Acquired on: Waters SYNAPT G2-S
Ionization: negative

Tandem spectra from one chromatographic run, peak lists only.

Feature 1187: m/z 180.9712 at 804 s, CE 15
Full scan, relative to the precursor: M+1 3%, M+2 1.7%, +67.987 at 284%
114.058 (75)
116.927 (57)
143.897 (100)
164.864 (50)
166.864 (79)

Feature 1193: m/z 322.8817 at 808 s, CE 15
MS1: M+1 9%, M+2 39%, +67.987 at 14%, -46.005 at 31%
73.945 (8)
84.960 (8)
86.977 (9)
88.935 (12)
102.933 (28)
102.948 (19)
102.971 (14)
106.962 (18)
117.934 (9)
118.967 (9)
119.052 (13)
127.887 (18)
129.935 (11)
130.961 (13)
130.965 (18)
132.924 (10)
133.065 (10)
136.006 (10)
145.913 (10)
146.958 (10)
146.963 (27)
166.922 (11)
167.860 (11)
171.877 (8)
174.956 (67)
183.011 (100)
189.050 (15)
190.873 (14)
194.899 (9)
197.024 (44)
209.786 (13)
219.878 (12)
232.860 (8)
268.826 (10)
291.038 (13)
297.026 (13)

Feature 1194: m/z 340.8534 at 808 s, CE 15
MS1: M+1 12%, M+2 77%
69.950 (20)
100.951 (10)
102.932 (21)
102.947 (100)
103.866 (12)
104.929 (46)
104.944 (15)
116.878 (12)
130.935 (25)
130.963 (14)
132.904 (40)
132.927 (16)
134.005 (12)
136.910 (12)
140.986 (11)
146.939 (13)
150.914 (17)
158.934 (13)
161.843 (10)
162.951 (16)
180.878 (9)
190.855 (12)
191.947 (17)
206.848 (28)
207.949 (11)
210.861 (13)
219.853 (16)
221.831 (12)

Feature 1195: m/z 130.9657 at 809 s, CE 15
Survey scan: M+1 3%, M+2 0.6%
81.982 (100)
95.376 (69)

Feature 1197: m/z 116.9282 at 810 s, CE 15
65.920 (6)
95.912 (12)
96.995 (12)
99.925 (100)
100.927 (6)
104.879 (33)
115.121 (16)
116.927 (14)

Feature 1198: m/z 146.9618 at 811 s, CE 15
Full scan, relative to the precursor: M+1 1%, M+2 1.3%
69.305 (34)
73.958 (100)
122.195 (50)

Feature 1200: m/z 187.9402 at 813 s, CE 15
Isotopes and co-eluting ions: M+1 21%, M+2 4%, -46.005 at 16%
85.030 (62)
102.948 (44)
123.087 (50)
156.846 (56)
158.847 (100)
160.836 (44)
170.861 (44)

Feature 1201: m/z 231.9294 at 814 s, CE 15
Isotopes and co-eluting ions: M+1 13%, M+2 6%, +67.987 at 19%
96.937 (26)
96.961 (35)
99.925 (70)
116.933 (26)
134.896 (24)
149.095 (67)
166.865 (100)
167.864 (34)
168.861 (38)
168.866 (76)
171.864 (22)
199.848 (61)

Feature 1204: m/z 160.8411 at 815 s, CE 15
116.925 (100)
136.065 (83)
144.891 (89)

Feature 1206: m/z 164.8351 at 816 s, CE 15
96.875 (46)
127.900 (26)
131.899 (31)
147.892 (53)
148.900 (100)
149.900 (26)
152.918 (31)

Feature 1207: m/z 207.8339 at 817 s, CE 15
73.945 (89)
97.504 (100)
101.940 (69)
104.995 (53)
143.648 (64)

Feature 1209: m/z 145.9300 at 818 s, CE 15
50.155 (38)
52.488 (61)
52.690 (63)
64.690 (75)
78.732 (34)
81.699 (100)
86.924 (57)
112.749 (77)

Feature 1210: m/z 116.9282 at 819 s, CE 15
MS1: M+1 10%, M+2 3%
99.925 (100)
101.930 (34)

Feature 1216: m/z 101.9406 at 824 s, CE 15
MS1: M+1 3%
70.950 (100)

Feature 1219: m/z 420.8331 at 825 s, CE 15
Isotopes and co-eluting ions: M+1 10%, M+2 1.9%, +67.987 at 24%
102.949 (61)
130.887 (19)
131.896 (29)
144.866 (23)
145.129 (12)
146.883 (18)
146.936 (57)
149.906 (89)
151.921 (39)
166.908 (20)
166.912 (21)
172.861 (24)
173.895 (18)
174.878 (24)
175.879 (14)
176.802 (14)
190.927 (33)
194.903 (13)
195.909 (45)
204.832 (17)
206.848 (100)
208.871 (11)
218.867 (85)
218.881 (22)
222.839 (16)
245.891 (27)
248.839 (20)
250.833 (27)
250.840 (48)
251.839 (11)
288.752 (27)
333.774 (14)
352.848 (11)
355.193 (17)
356.821 (13)
358.719 (12)

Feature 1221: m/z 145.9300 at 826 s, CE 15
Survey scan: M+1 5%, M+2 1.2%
61.901 (47)
68.202 (91)
79.214 (100)
81.171 (84)
84.672 (69)
91.674 (62)
94.388 (56)
106.405 (69)
137.946 (100)

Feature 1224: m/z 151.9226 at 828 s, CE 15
150.043 (100)

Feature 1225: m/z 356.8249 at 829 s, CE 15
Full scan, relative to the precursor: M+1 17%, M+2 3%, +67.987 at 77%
76.969 (5)
96.979 (9)
130.965 (5)
132.896 (5)
148.899 (51)
150.914 (60)
151.915 (6)
152.079 (6)
152.894 (5)
157.894 (4)
166.907 (8)
166.912 (5)
168.989 (5)
178.927 (7)
200.850 (4)
201.889 (5)
203.825 (9)
204.827 (5)
204.835 (33)
205.831 (8)
206.849 (100)
207.845 (36)
208.845 (8)
208.858 (11)
218.819 (4)
221.821 (4)
221.834 (9)
222.845 (21)
223.842 (8)
227.885 (12)
228.886 (5)
245.856 (20)
250.835 (6)
250.841 (5)
271.871 (17)
305.758 (6)

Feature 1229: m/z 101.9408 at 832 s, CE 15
73.826 (100)

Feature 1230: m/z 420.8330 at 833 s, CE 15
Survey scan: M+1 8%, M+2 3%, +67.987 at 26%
102.949 (85)
118.942 (20)
130.888 (44)
132.895 (28)
132.904 (14)
132.909 (12)
146.881 (15)
146.937 (34)
149.905 (53)
150.919 (17)
150.957 (12)
151.923 (73)
164.912 (11)
166.910 (28)
168.887 (11)
172.860 (18)
174.876 (93)
175.867 (14)
189.886 (12)
195.908 (17)
204.852 (21)
205.830 (13)
206.847 (100)
207.262 (20)
218.867 (68)
224.939 (18)
239.903 (26)
245.855 (11)
248.839 (16)
250.835 (28)
250.841 (20)
266.786 (14)
266.854 (15)
315.781 (12)
347.026 (13)
357.865 (17)

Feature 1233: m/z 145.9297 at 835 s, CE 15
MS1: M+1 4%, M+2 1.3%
58.686 (89)
104.197 (100)
104.271 (59)
137.247 (56)

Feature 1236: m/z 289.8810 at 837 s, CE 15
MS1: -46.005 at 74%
136.947 (35)
147.891 (33)
148.891 (43)
148.920 (74)
154.918 (31)
155.949 (29)
165.898 (100)
207.859 (67)
209.870 (75)
210.853 (29)
211.870 (35)
226.828 (59)
226.871 (67)
227.860 (55)
228.880 (41)
229.878 (49)
245.860 (31)
264.864 (29)
274.904 (35)

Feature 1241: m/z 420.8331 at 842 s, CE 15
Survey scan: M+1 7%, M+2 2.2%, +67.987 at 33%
102.947 (14)
128.872 (24)
130.886 (46)
131.897 (18)
135.902 (16)
146.939 (25)
147.940 (26)
148.898 (14)
149.908 (72)
150.003 (14)
150.916 (23)
151.923 (69)
165.915 (13)
166.908 (28)
174.871 (23)
174.877 (49)
190.927 (29)
195.909 (31)
202.834 (13)
206.849 (100)
207.859 (17)
217.838 (42)
217.896 (20)
218.863 (23)
218.873 (46)
220.829 (16)
226.888 (14)
237.904 (19)
238.837 (15)
238.863 (17)
250.837 (79)
262.851 (31)
284.815 (19)
294.828 (42)
321.832 (13)
385.743 (14)

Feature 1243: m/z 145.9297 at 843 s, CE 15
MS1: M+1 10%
78.418 (100)

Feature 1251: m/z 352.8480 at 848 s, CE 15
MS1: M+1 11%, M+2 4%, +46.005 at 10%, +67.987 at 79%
102.947 (34)
130.888 (33)
132.904 (15)
133.904 (21)
144.866 (13)
149.909 (100)
150.034 (19)
150.914 (63)
151.920 (49)
151.925 (25)
167.917 (13)
171.876 (45)
172.858 (30)
174.874 (28)
190.927 (36)
195.912 (28)
204.845 (8)
204.850 (29)
206.848 (31)
220.826 (12)
222.829 (12)
236.891 (14)
239.899 (11)
250.831 (20)
250.842 (23)

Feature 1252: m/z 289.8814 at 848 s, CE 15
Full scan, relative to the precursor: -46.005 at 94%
135.883 (24)
148.891 (29)
207.859 (56)
208.865 (55)
209.851 (23)
209.869 (24)
225.868 (100)
226.877 (23)
227.856 (29)
227.888 (52)
241.900 (23)
244.887 (44)
245.855 (86)
246.855 (39)
267.266 (52)

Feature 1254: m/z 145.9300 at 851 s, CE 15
52.484 (100)
75.685 (57)
83.415 (49)

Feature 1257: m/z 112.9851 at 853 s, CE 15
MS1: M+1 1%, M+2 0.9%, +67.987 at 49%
99.924 (100)

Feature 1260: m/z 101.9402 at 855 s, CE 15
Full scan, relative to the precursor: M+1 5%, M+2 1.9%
81.771 (100)
85.826 (79)

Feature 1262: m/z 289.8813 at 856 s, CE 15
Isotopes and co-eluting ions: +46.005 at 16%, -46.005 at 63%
97.948 (29)
105.034 (46)
127.955 (22)
136.936 (99)
142.942 (25)
145.104 (29)
147.892 (88)
158.911 (21)
165.900 (31)
168.836 (35)
207.857 (53)
208.077 (22)
208.865 (31)
209.871 (87)
211.865 (25)
220.826 (31)
226.869 (69)
227.848 (81)
227.884 (100)
229.839 (26)
229.887 (50)
244.880 (57)
245.859 (81)
